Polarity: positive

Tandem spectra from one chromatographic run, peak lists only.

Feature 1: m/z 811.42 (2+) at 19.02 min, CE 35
666.19=131
667.06=45
680.18=486
681.00=134
722.72=107
723.41=49
727.82=70
736.43=410
737.18=999
788.24=179
789.01=79
793.17=56
793.95=83
801.75=50
1066.47=54
1164.61=117
1165.57=158
1166.56=56
1222.54=67

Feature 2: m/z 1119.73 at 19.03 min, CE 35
369.26=244
584.79=244
938.95=999
1101.76=525

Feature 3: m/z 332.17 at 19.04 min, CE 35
144.08=340
158.20=116
171.08=41
172.11=599
189.19=409
240.22=40
258.11=999
259.17=62
301.12=255
314.30=326
315.19=556

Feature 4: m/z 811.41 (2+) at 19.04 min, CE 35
665.79=66
666.49=91
680.11=556
680.94=79
722.33=80
723.03=112
736.62=999
737.50=214
787.79=93
788.54=132
793.13=78
794.20=42
801.78=43
1065.47=74
1066.45=41
1164.52=170
1165.52=124
1166.49=46
1221.56=63
1222.62=43

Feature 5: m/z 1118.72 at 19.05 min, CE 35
375.91=317
524.16=439
576.24=201
985.28=229
1056.38=999

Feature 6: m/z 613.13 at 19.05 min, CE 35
398.26=78
399.31=77
400.34=108
410.08=999
448.14=83
449.27=54
450.24=79
451.24=139
580.32=62

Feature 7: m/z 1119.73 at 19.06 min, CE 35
776.78=744
876.38=547
901.51=215
947.14=336
1046.85=999
1089.71=869
1101.84=101

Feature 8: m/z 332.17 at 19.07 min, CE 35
144.16=341
157.09=41
158.16=132
171.24=46
172.13=589
189.27=460
240.18=53
258.13=999
259.11=51
284.25=40
301.16=200
314.29=283
315.20=584

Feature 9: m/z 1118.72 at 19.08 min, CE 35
367.03=152
753.26=503
1074.38=727
1086.58=129
1091.91=999

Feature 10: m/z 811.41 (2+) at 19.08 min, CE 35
666.09=190
666.90=53
679.83=376
680.49=490
681.42=46
722.73=202
723.43=45
727.70=68
736.27=752
737.03=999
788.13=298
789.01=76
793.57=156
801.74=66
994.42=43
995.52=48
1065.47=92
1066.48=93
1164.50=201
1165.63=165
1166.65=47
1221.57=94
1222.51=88

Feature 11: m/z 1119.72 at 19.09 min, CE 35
609.35=351
799.76=993
1016.76=490
1025.84=530
1033.82=630
1075.22=99
1095.22=999

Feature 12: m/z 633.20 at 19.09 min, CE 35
291.06=173
309.03=445
453.06=71
471.04=999

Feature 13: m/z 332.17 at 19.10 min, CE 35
144.14=343
158.21=125
171.31=45
172.10=575
189.17=445
258.13=999
259.09=52
301.17=215
314.20=225
315.22=577

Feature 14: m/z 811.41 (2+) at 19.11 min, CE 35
666.09=135
679.83=250
680.51=321
722.65=119
727.76=44
736.63=999
737.51=183
788.16=155
789.07=55
793.15=41
801.81=83
1065.55=67
1164.53=152
1165.58=120
1166.56=46
1221.56=58
1222.55=43

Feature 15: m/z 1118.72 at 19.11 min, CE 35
956.12=84
960.46=142
1056.61=999
1100.12=518

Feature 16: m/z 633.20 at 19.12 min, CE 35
291.10=178
308.36=86
308.99=471
453.06=79
470.94=999

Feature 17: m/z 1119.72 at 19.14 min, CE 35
421.46=460
818.80=364
957.41=499
1009.81=714
1055.14=101
1098.31=999

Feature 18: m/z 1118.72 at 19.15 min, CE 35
738.36=246
803.01=230
891.76=314
987.36=495
1064.71=999

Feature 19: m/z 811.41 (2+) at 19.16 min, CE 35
665.81=54
666.45=87
680.17=479
680.94=76
722.72=145
727.65=48
736.64=999
737.48=247
788.17=200
789.01=62
793.20=58
793.98=62
801.79=69
1065.53=81
1066.55=49
1164.53=121
1165.53=135
1221.64=63
1222.67=47

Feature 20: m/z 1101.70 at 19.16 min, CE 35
339.19=54
485.29=146
486.22=64
607.36=87
647.27=270
665.24=999
891.35=66
892.36=76
1043.49=178
1083.61=238

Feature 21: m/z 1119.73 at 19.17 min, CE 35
794.77=361
885.24=359
1046.90=636
1073.16=999
1074.83=742

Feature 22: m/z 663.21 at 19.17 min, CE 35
261.04=45
321.13=316
339.06=999
500.91=833

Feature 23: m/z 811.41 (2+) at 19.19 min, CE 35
666.24=164
680.19=601
681.00=161
722.72=109
723.47=45
728.10=77
736.33=286
736.99=999
787.96=68
788.64=165
793.26=78
794.14=72
1065.44=67
1066.50=64
1164.45=111
1165.51=227
1166.59=48
1221.63=51
1222.59=74

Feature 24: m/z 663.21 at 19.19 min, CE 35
261.00=45
321.04=272
339.00=999
500.27=47
501.01=753

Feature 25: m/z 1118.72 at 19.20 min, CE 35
1100.47=999

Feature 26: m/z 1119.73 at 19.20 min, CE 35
360.02=189
722.71=390
818.84=181
877.32=227
910.12=70
942.30=163
957.63=999
1075.46=729

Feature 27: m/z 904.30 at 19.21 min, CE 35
350.13=75
422.11=192
547.79=162
599.08=132
609.42=53
624.49=54
628.50=110
662.85=235
675.96=189
695.22=234
708.56=135
715.51=179
755.94=67
775.20=80
776.28=403
790.69=489
799.18=184
803.89=280
857.26=71
858.90=321
860.63=263
862.94=999
866.62=100
869.42=221
882.04=562
886.28=107

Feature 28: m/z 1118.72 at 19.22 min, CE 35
340.36=350
482.45=401
589.02=844
649.19=725
880.34=574
938.67=267
955.27=999
1038.71=181
1061.33=521
1074.46=759

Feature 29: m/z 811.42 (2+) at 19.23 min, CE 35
666.44=92
680.12=485
680.92=102
722.75=155
727.68=40
736.70=999
737.45=211
787.86=75
788.60=157
793.17=57
793.97=58
801.62=42
1065.55=63
1066.50=55
1164.54=123
1165.61=124
1166.60=49
1221.62=45
1222.61=54

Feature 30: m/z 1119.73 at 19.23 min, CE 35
599.57=809
957.29=466
1058.99=999
1102.50=705

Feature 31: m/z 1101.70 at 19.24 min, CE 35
485.33=158
486.31=86
607.30=89
647.37=300
665.26=999
891.34=63
892.44=85
970.56=68
988.42=41
1043.40=138
1073.53=41
1083.70=334

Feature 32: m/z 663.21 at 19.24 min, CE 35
261.14=64
321.14=378
337.85=60
339.09=999
500.90=963
501.54=42
626.31=51
645.21=40

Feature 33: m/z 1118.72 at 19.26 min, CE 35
660.38=239
747.12=818
873.99=999

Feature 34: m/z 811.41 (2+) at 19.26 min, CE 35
665.79=55
666.53=94
680.11=464
681.01=95
722.69=112
727.67=47
736.64=999
737.53=153
788.18=164
788.98=51
793.15=76
793.94=44
801.80=50
1065.44=71
1066.45=49
1164.49=137
1165.56=101
1221.58=57
1222.60=52

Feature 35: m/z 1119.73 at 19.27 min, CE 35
608.40=506
827.46=371
957.61=999
1065.56=659

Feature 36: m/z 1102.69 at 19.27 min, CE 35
339.16=82
372.10=41
391.41=53
485.27=191
486.29=195
487.47=45
607.39=41
608.28=65
647.32=257
648.40=216
665.28=882
666.33=999
746.27=48
891.54=75
892.47=119
893.33=102
971.47=78
1043.45=52
1044.42=314
1074.45=61
1083.80=135
1084.57=458

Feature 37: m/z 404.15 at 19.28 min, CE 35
204.18=154
219.35=257
225.06=999
230.48=189
242.32=387
268.11=132
282.04=232
293.98=467
302.14=278
304.89=144
329.09=460
349.00=569
369.11=458
379.71=985
386.03=575
387.09=813
389.13=984
394.93=122
396.37=680
404.38=222

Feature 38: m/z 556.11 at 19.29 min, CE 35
410.01=999

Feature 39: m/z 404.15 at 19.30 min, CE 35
195.19=729
225.03=495
242.07=627
249.79=894
277.22=295
283.00=999
290.16=796
302.16=263
313.93=213
354.35=837
363.23=748
369.15=163
371.10=196
385.82=673
387.30=360
389.04=296

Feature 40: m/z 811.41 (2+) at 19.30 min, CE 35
666.12=157
667.09=49
680.09=654
680.99=155
722.69=207
727.76=70
736.29=629
737.06=999
788.14=249
789.02=62
793.16=93
793.89=51
801.90=67
994.31=46
1065.45=78
1066.53=52
1164.55=193
1165.55=133
1166.60=59
1221.60=71
1222.60=48
